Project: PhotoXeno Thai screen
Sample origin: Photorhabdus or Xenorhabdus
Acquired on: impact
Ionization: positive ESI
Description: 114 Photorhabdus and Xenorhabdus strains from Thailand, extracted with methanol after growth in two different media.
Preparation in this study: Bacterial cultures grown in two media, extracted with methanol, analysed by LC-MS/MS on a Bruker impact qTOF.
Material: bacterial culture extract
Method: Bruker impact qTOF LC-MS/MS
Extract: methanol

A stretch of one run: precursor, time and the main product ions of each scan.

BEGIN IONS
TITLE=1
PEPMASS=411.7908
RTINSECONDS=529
142.085 28
185.165 32
196.133 34
257.161 38
294.708 27
326.243 54
351.251 69
400.320 44
409.323 28
411.796 100
END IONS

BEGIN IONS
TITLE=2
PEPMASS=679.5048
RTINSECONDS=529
129.102 49
187.108 57
196.133 28
214.144 19
253.155 56
329.182 71
342.238 45
370.233 100
371.236 20
483.318 45
END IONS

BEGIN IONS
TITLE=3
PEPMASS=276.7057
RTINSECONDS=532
114.090 4
185.164 5
191.086 7
192.093 38
202.078 5
203.086 14
204.092 6
205.101 18
220.088 100
235.112 14
END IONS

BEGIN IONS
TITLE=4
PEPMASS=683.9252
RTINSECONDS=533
187.107 31
267.170 58
285.181 35
329.182 58
356.254 25
384.249 100
385.252 21
442.266 18
497.333 51
498.336 15
END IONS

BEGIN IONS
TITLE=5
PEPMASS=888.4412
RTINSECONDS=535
142.086 16
196.133 19
199.144 10
312.228 100
313.231 20
326.244 17
425.277 14
425.311 52
426.315 12
538.395 25
END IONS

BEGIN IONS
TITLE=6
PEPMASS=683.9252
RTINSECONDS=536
187.108 31
267.170 54
285.181 40
329.182 57
356.254 24
384.249 100
385.252 23
442.265 20
497.333 60
498.335 18
END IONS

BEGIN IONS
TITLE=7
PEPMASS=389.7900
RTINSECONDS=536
100.111 34
142.086 36
196.134 37
213.160 27
220.167 79
227.174 37
276.710 48
283.718 58
326.244 100
333.251 40
END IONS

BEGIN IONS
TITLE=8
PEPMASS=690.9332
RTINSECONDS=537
201.123 28
267.170 65
285.180 43
343.198 42
356.253 28
384.249 100
385.251 22
497.332 54
498.335 18
610.416 20
END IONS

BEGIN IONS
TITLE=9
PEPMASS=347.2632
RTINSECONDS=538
100.111 100
114.090 13
129.099 12
157.137 9
196.133 14
227.176 21
234.184 38
291.224 11
340.260 19
341.261 11
END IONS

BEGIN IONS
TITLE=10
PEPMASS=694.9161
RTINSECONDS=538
187.109 18
201.123 27
267.170 72
285.181 43
343.199 33
356.255 26
384.249 100
385.252 25
497.333 58
694.918 33
END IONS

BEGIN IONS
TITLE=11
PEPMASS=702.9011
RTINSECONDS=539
201.123 8
267.171 11
268.172 7
326.247 7
340.260 11
384.252 15
385.250 7
437.193 7
497.332 9
702.906 100
END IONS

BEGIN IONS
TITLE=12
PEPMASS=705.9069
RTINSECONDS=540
201.124 11
267.171 12
384.247 18
437.194 10
701.927 13
702.429 14
702.904 70
703.406 62
703.908 33
705.912 100
END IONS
